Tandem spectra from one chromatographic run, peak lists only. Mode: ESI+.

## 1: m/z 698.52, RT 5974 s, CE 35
50-100%: 545.7110, 559.2101, 681.4940. 10-50%: 267.3226, 330.0852, 353.3781, 383.4104, 389.2324, 408.2890, 417.3873, 448.3789, 463.1486, 505.2878, 523.1982, 531.5773, 563.5684, 623.4127, 627.4221, 641.3667, 642.5447, 645.8710, 663.1537, 667.9673. 0-10%: 315.1510, 321.3834, 428.4793, 435.2536, 561.6385, 599.6909, 667.3464, 679.6664.

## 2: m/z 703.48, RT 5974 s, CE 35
50-100%: 685.5248. 10-50%: 221.0345, 283.1233, 315.3046, 335.3875, 391.1928, 503.4172, 563.2900, 563.9432, 573.5690, 575.4044, 577.5361, 589.6099, 593.7143, 603.5228, 604.5200, 664.3970, 684.5692, 686.5984. 0-10%: 248.2357, 301.1412, 397.3364, 408.6548, 435.5143, 463.6688, 493.5884, 508.2284, 525.8414, 531.6088, 564.5789, 576.7040, 591.6036, 625.8983, 627.5029, 645.4927, 692.6948.

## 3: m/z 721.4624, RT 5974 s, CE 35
50-100%: 703.6216. 10-50%: 414.9775, 590.5003, 591.7024, 640.5886, 661.6925, 675.3715, 683.7085, 685.3098, 689.2738, 702.4116. 0-10%: 283.0622, 335.2765, 365.7843, 408.2831, 463.2620, 467.6769, 469.4687, 470.6808, 492.3729, 507.7134, 521.6046, 562.7226, 576.4744, 579.1317, 594.3479, 616.3051, 620.4888, 622.5138, 625.2756, 635.3641, 653.7897, 659.6473, 665.3714, 671.6346, 706.4451.

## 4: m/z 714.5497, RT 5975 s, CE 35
50-100%: 507.4131, 547.4778, 629.5720, 647.5229. 10-50%: 489.5325, 529.5778, 565.3139, 611.6089, 646.4716, 665.5158. 0-10%: 229.1329, 322.0493, 348.2548, 351.3889, 369.2418, 383.3568, 423.5073, 437.5035, 447.6600, 453.4584, 471.4874, 491.0356, 505.3911, 511.5145, 515.5564, 528.4977, 531.4966, 543.6202, 584.4269, 601.6104, 628.5716, 637.8338, 683.5314, 695.3914, 696.3096, 697.5443.

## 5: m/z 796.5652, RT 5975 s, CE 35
50-100%: 283.3061, 777.9816, 778.9291. 10-50%: 399.9232, 446.7624, 447.5436, 462.9789, 494.5498, 501.7625, 514.9985, 521.1731, 525.4565, 529.3699, 539.9688, 587.1966, 613.4211, 622.6539, 646.5483, 665.4561, 700.2280, 741.4053, 743.0949, 747.3810, 749.7007, 760.5038, 761.4763. 0-10%: 315.0526, 390.3084, 410.6718, 457.5273, 520.5536, 592.1597, 611.6011, 647.1882, 648.0999, 765.0280.

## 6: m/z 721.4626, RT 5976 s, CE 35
50-100%: 657.4561, 661.7419, 702.8472. 10-50%: 372.1403, 602.4280, 685.3591. 0-10%: 703.7820.

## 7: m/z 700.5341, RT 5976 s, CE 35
50-100%: 391.3953, 563.5755, 577.6381, 589.5684, 684.9036, 685.5717. 10-50%: 223.0383, 315.0320, 334.8578, 338.4050, 351.0901, 377.4213, 389.2978, 405.3771, 409.4730, 438.5274, 503.1581, 535.4042, 559.5997, 574.5549, 591.4639, 593.8558, 601.7254, 603.6747, 632.1697, 635.3066, 641.5190, 667.3919, 680.4827, 683.6544. 0-10%: 314.0978, 349.7455, 504.2302, 509.3491, 575.8624, 649.7269.

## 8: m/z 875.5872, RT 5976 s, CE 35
50-100%: 438.2867. 10-50%: 485.7147, 520.4923, 564.3344, 579.1241, 589.6447, 677.4390, 713.2623, 747.3514, 759.5991, 787.8940, 839.4557, 843.6270, 857.4612. 0-10%: 300.9532, 351.3658, 420.4576, 425.3159, 451.3612, 500.1704, 555.4924, 622.2567, 721.4059, 722.7324, 726.7635, 815.7909, 821.3021, 826.5322, 833.4261.

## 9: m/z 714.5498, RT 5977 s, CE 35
50-100%: 507.4424, 547.5580, 629.5355, 647.5588. 10-50%: 523.2808, 525.4134, 529.4525, 533.5316, 546.5692, 565.4882, 665.4262, 683.8115. 0-10%: 251.2671, 269.1586, 277.0987, 297.0908, 317.3898, 351.2142, 352.8344, 369.3880, 391.1992, 401.3056, 413.2357, 423.7374, 437.3992, 454.5121, 493.4173, 527.4819, 531.4938, 545.3363, 549.8800, 611.6581, 643.7032, 646.4047, 682.2044, 696.5844.

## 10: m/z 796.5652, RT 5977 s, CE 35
50-100%: 711.5834, 760.2945, 778.5958. 10-50%: 461.3752, 516.2851, 547.7281, 638.4647, 761.6472.

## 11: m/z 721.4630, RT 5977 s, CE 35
50-100%: 368.3574, 702.9771. 10-50%: 253.2675, 294.1136, 367.3038, 370.3327, 409.3463, 463.1907, 502.2225, 519.5905, 538.9162, 542.7079, 545.9319, 585.2338, 594.5606, 605.7109, 608.6364, 615.4197, 622.6472, 627.3161, 637.2584, 647.4835, 653.9474, 661.6373, 675.1905, 685.5316, 704.0039. 0-10%: 237.2727, 268.2690, 372.3977, 416.1522, 509.1060, 601.1801, 645.7388, 646.7502, 686.5624.

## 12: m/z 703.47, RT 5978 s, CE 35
50-100%: 563.6645, 685.3076. 10-50%: 256.1331, 350.4327, 366.2292, 367.4085, 391.3522, 408.8413, 447.0371, 509.7738, 545.4246, 560.4425, 575.4725, 577.5540, 589.5547, 604.7034, 612.1434, 657.8709, 660.5062, 671.5475, 686.2653, 687.0072. 0-10%: 337.1603, 407.4623, 415.0976, 442.1394, 489.2585, 533.5476, 547.5886, 562.3519, 576.7017, 579.3730, 585.8210, 603.9245, 616.0917, 667.7169.

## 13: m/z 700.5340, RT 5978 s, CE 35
50-100%: 685.3840. 10-50%: 315.0789, 335.1837, 351.3661, 391.3585, 407.3563, 409.3811, 563.6033, 577.5453, 589.4925, 593.5485, 603.1371, 603.7626, 622.5834, 683.7103, 684.6508. 0-10%: 221.2299, 284.8517, 333.2582, 376.1314, 388.9929, 457.1234, 508.5716, 545.3936, 575.5309, 576.4857, 590.8380, 600.7582, 616.6666, 625.2418, 635.1301, 641.5071, 643.5539, 647.7213, 659.5467, 683.0685.

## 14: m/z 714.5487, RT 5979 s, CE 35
50-100%: 507.4985, 547.4005, 629.5471, 647.4460. 10-50%: 369.3793, 489.3833, 529.4243, 611.5416, 659.6899. 0-10%: 210.8714, 227.0250, 228.9771, 279.2621, 295.0931, 327.0801, 404.3279, 408.8633, 446.3163, 463.5222, 473.2139, 491.1993, 493.4315, 501.0399, 515.4890, 524.9564, 530.0289, 537.6349, 545.5610, 565.4586, 582.8972, 592.6031, 593.2938, 646.4265, 661.5054, 665.6057, 678.1681.

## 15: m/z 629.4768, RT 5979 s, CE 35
50-100%: 611.5831. 10-50%: 515.4269. 0-10%: 383.4700, 439.2534, 453.3833, 491.7891, 519.5543, 529.4825, 537.3810, 543.6078, 545.7191, 555.6002, 570.1652, 593.6685.

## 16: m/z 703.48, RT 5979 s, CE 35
50-100%: 391.3676, 563.3909, 575.4456, 611.3005, 685.4858. 10-50%: 203.1762, 335.1613, 335.8019, 389.3382, 408.3990, 422.6542, 503.1198, 538.5377, 542.5898, 559.1625, 573.5845, 576.3390, 577.7167, 589.4871, 591.6223, 592.6742, 594.3406, 616.3881, 651.1131, 667.8291. 0-10%: 271.0920, 333.3276, 359.8785, 423.2642, 489.6838, 544.8080, 571.4749, 686.1844.

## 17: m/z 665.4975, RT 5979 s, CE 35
50-100%: 647.4700. 10-50%: 327.3692, 328.2363, 485.4882, 533.5185, 555.4814, 629.4335. 0-10%: 219.2660, 281.1432, 309.1004, 335.0818, 367.1547, 397.3805, 446.5327, 447.5403, 475.1337, 528.1968, 547.4266, 553.4078, 563.6741, 569.7161, 602.6078, 603.4094, 609.0626, 611.0877, 611.7907, 617.8165, 619.0047, 619.6683, 627.3525, 648.5125.

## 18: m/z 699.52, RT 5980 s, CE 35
50-100%: 571.4431, 681.3904. 10-50%: 206.0867, 238.2843, 298.8824, 333.3967, 346.9901, 365.0474, 368.3716, 405.1870, 418.1735, 504.1742, 505.4872, 512.9988, 532.7111, 535.6412, 545.5855, 551.7066, 573.5781, 575.4600, 585.3331, 586.5815, 599.5303, 610.7827, 611.7127, 613.5431, 629.7208, 630.7825, 643.6144, 646.2501, 653.6535, 663.1381, 664.3297, 680.4227, 681.9937, 682.6888.

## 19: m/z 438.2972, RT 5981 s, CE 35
50-100%: 420.3142. 10-50%: 284.3492. 0-10%: 395.2463.

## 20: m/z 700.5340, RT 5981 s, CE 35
50-100%: 615.5067, 683.4467. 10-50%: 333.3063, 335.3929, 349.7502, 368.3256, 373.3676, 389.2006, 391.2472, 401.3195, 407.4001, 422.8591, 503.5027, 508.5314, 543.9927, 547.7726, 570.4051, 573.8831, 577.6182, 587.4022, 598.9335, 601.6107, 616.3701, 630.6820, 639.0899, 639.7460, 647.8637, 648.6001, 656.2485, 665.3284, 666.6064, 681.9456, 684.5887. 0-10%: 610.0510, 613.5942, 627.4420.

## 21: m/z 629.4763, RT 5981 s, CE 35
50-100%: 611.5208. 0-10%: 439.5324, 457.1458, 515.3918, 519.4979, 537.5853, 555.3967, 557.4976, 593.5785.

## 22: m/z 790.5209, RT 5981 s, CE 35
50-100%: 755.4059, 772.4691, 773.4125. 10-50%: 614.5291, 615.4979, 632.3078, 633.4533, 654.3439, 655.5347, 672.1368, 673.3825, 754.3952, 774.3734. 0-10%: 283.1866, 353.6760, 405.0380, 429.4182, 492.5056, 531.1931, 532.5469, 583.2667, 591.2375, 613.3376, 626.4813, 649.7966, 650.5870, 691.4693, 712.8470, 729.6544, 732.0787, 733.3825, 737.2388, 756.1518.

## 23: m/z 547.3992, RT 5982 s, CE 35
50-100%: 529.3494. 0-10%: 183.9570, 261.2066, 279.1946, 335.3959, 359.2064, 419.4338, 435.2729, 437.4234, 447.4501, 455.5454, 473.4534, 497.6965, 511.5439, 530.2631.

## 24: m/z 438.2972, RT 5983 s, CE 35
50-100%: 420.3368. 10-50%: 284.3426. 0-10%: 395.2345.

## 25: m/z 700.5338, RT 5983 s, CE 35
50-100%: 349.2307, 571.9581, 615.6627, 648.6672, 683.6069. 10-50%: 318.2775, 333.3746, 351.3925, 353.3045, 369.4336, 405.3584, 409.3220, 422.3450, 477.3910, 507.2791, 508.5295, 556.5042, 559.3706, 561.4228, 573.5641, 577.5162, 585.7768, 587.3547, 589.7510, 601.7031, 602.6923, 611.1107, 613.5596, 641.4404, 645.4219, 657.8120, 666.1783, 670.2480, 673.7614, 682.7558, 684.8710.

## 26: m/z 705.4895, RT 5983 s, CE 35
50-100%: 353.2493, 409.3704. 10-50%: 354.3666, 375.4450, 410.3817, 547.4057, 605.5584, 606.6042, 687.6642. 0-10%: 319.3276, 335.3449, 355.3926, 374.7890, 376.3983, 391.3806, 548.6714, 563.5528, 575.5275, 579.3380, 594.8076, 621.4756, 633.9259, 639.7040, 649.8294, 688.4826.

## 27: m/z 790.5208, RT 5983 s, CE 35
50-100%: 755.5569, 772.3301, 773.3862. 10-50%: 283.2950, 615.3425, 632.1030, 633.4960, 654.5212, 655.4841, 673.2810, 754.5694, 774.0884. 0-10%: 360.1176, 441.3147, 446.2892, 486.2236, 491.9551, 532.4535, 549.4337, 575.6552, 577.5737, 580.0627, 604.4756, 613.6287, 614.5593, 650.5187, 672.2833, 701.1219, 712.5087, 728.5982, 736.2949, 737.4186.

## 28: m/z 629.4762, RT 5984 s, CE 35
50-100%: 611.5671. 0-10%: 277.2273, 501.7922, 515.4406, 517.5091, 529.3758, 537.6238, 555.5095, 557.5350, 593.5765.

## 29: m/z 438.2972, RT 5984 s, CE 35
50-100%: 420.3118. 0-10%: 395.1961.

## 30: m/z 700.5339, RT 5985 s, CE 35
50-100%: 407.2888, 601.5551, 648.4509, 683.5246. 10-50%: 254.9581, 280.1485, 335.2916, 336.3126, 349.3517, 352.3698, 368.4178, 391.3450, 507.5636, 526.1285, 531.4545, 548.5969, 557.7242, 562.7152, 573.4911, 586.4526, 612.5672, 615.5436, 617.3436, 624.8246, 633.2651, 646.9353, 651.7346, 654.6934, 665.7609, 679.5490, 682.9088, 684.1534, 684.7584. 0-10%: 508.2115, 589.5844, 616.4099.

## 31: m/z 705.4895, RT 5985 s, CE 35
50-100%: 353.2825, 409.3323. 10-50%: 354.3313, 410.2907, 547.4370, 605.4715. 0-10%: 319.3046, 335.2646, 355.2581, 375.3734, 376.4102, 548.5446, 557.6108, 565.5841, 577.4117, 579.4869, 591.4745, 593.6165, 606.4730, 619.8377, 687.5649, 688.6211.

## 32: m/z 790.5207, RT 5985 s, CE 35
50-100%: 755.4729, 773.4650. 10-50%: 632.2979, 633.3589, 655.5636, 672.0759, 673.5522, 754.6765, 772.8541, 774.4007. 0-10%: 270.8804, 327.2045, 351.1006, 419.3960, 464.8657, 476.1395, 492.4376, 522.2034, 532.4448, 552.8401, 566.9310, 610.8375, 614.4651, 615.4882, 654.4761, 672.9135, 731.8143, 736.4958, 737.2589, 748.4268, 759.0490.

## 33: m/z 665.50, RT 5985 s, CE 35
50-100%: 647.5295. 10-50%: 485.3174, 619.6454, 629.7222. 0-10%: 227.1348, 331.3029, 335.3722, 351.3563, 353.2271, 361.2897, 395.4097, 439.4201, 441.0776, 443.3704, 456.4364, 457.8039, 461.6734, 513.1597, 515.5162, 519.3178, 521.7762, 529.5421, 531.3223, 535.7820, 552.5301, 553.2903, 558.9821, 563.4787, 565.5230, 578.8148, 591.4388, 609.0477, 617.6992, 633.4141.

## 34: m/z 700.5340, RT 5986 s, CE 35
50-100%: 647.4187. 10-50%: 317.0226, 333.4153, 347.2811, 389.2844, 489.4053, 507.3961, 525.4597, 529.4450, 546.4274, 547.6986, 559.3290, 564.5427, 571.5413, 586.4921, 587.6561, 613.5688, 625.2216, 628.9975, 646.6036, 654.9157, 664.6852, 665.4173, 681.6073, 682.6738, 683.4359. 0-10%: 329.2040, 430.1888, 506.3458, 524.5309, 539.4577, 545.4406, 557.4079, 601.6557, 633.5441, 653.7902.

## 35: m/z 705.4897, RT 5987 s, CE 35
50-100%: 353.3010, 409.3347. 10-50%: 319.3058, 410.2964, 547.4525, 548.4584, 605.5877, 606.7038, 687.6215, 688.4844. 0-10%: 233.2867, 320.3170, 335.2852, 354.2996, 375.3610, 393.3302, 565.6138, 575.3845, 611.7499, 621.4615, 701.5944.

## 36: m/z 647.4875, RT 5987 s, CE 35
50-100%: 629.4850. 10-50%: 531.4675, 611.4597. 0-10%: 277.1249, 351.3342, 353.3551, 369.1305, 385.2398, 401.3846, 421.3818, 457.4249, 459.4891, 475.4332, 489.4342, 503.5701, 513.5571, 517.4199, 519.4335, 533.3771, 547.4416, 555.5776, 601.6769, 630.1749.

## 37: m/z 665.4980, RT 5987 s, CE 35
50-100%: 647.4544. 10-50%: 521.2250, 629.5422. 0-10%: 331.9291, 566.6829, 569.1938, 609.2227, 616.7225, 648.6832.

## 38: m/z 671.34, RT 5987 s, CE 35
50-100%: 271.1567. 0-10%: 383.4133, 653.0818.

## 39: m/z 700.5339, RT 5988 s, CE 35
50-100%: 647.3802. 10-50%: 349.3090, 389.0381, 406.7705, 448.9944, 505.8389, 507.1209, 507.7451, 524.8403, 529.5932, 547.6017, 571.2999, 573.6066, 575.4042, 576.6637, 585.3358, 599.3126, 603.6137, 611.4994, 613.4247, 629.4858, 646.3806, 653.6075, 664.6026, 665.4278, 681.6347, 682.5031, 683.5674. 0-10%: 281.1177, 373.2123, 384.0885, 459.3608, 497.3748, 546.4994, 587.5440, 622.5698.

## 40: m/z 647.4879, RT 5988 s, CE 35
50-100%: 629.4659. 10-50%: 351.3447, 531.5439, 601.5692. 0-10%: 227.2762, 241.2351, 353.3871, 437.2518, 459.5616, 468.1227, 471.4092, 477.4203, 489.5164, 495.5478, 503.3577, 507.5038, 513.1951, 517.1016, 529.4432, 532.5565, 537.5319, 552.2513, 555.3669, 573.5082, 610.7249, 611.5616, 630.1561.

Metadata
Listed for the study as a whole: food metagenome, blank sample
Acquired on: LTQ-FT (Thermo Fisher Scientific)
Sample: food: Pork hum; organism: food metagenome
Study: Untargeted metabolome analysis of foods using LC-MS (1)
